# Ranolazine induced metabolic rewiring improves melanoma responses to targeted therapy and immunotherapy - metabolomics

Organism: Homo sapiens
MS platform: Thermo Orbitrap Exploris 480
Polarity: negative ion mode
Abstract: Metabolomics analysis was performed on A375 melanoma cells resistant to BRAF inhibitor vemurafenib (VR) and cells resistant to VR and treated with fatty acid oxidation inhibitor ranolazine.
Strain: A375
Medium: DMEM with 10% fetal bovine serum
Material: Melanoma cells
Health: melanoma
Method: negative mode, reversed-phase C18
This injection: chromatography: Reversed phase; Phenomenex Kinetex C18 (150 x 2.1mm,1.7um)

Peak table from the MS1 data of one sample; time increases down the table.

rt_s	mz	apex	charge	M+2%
138	389.322	3.4e5	-	-
138	653.358	1.5e5	-	-
138	313.165	1.1e5	-	-
138	599.508	9.1e4	-	-
138	351.196	8.2e4	-	-
138	145.051	7.3e4	-	-
138	85.030	6.9e4	-	-
138	406.307	6.6e4	-	-
138	527.198	6.5e4	-	-
138	417.304	5.9e4	-	-
138	221.155	3.9e5	-	-
138	433.344	1.9e5	-	-
138	299.223	6.7e4	-	-
138	118.927	7.1e5	-	-
138	855.503	5.0e5	1	-
138	614.358	4.4e5	-	-
138	424.274	3.2e5	-	-
138	288.941	3.1e5	-	-
138	286.944	2.4e5	-	-
138	399.275	2.4e5	-	-
138	862.553	1.9e5	-	-
138	809.517	1.9e5	-	-
138	392.317	1.7e5	-	-
138	844.521	1.5e5	-	-
138	913.581	1.3e5	-	-
138	481.302	1.1e5	-	-
138	674.485	1.1e5	-	-
138	345.168	1.0e5	-	-
138	363.185	9.9e4	-	-
138	439.256	9.6e4	-	-
138	93.824	9.2e4	-	-
138	472.267	7.5e4	-	-
138	748.440	6.9e4	-	-
138	373.278	6.9e4	-	-
138	345.283	6.2e4	-	-
138	243.124	6.1e4	-	-
138	185.155	5.5e5	-	-
138	759.582	1.4e5	-	-
138	549.290	1.2e5	-	-
138	911.565	9.0e4	-	-
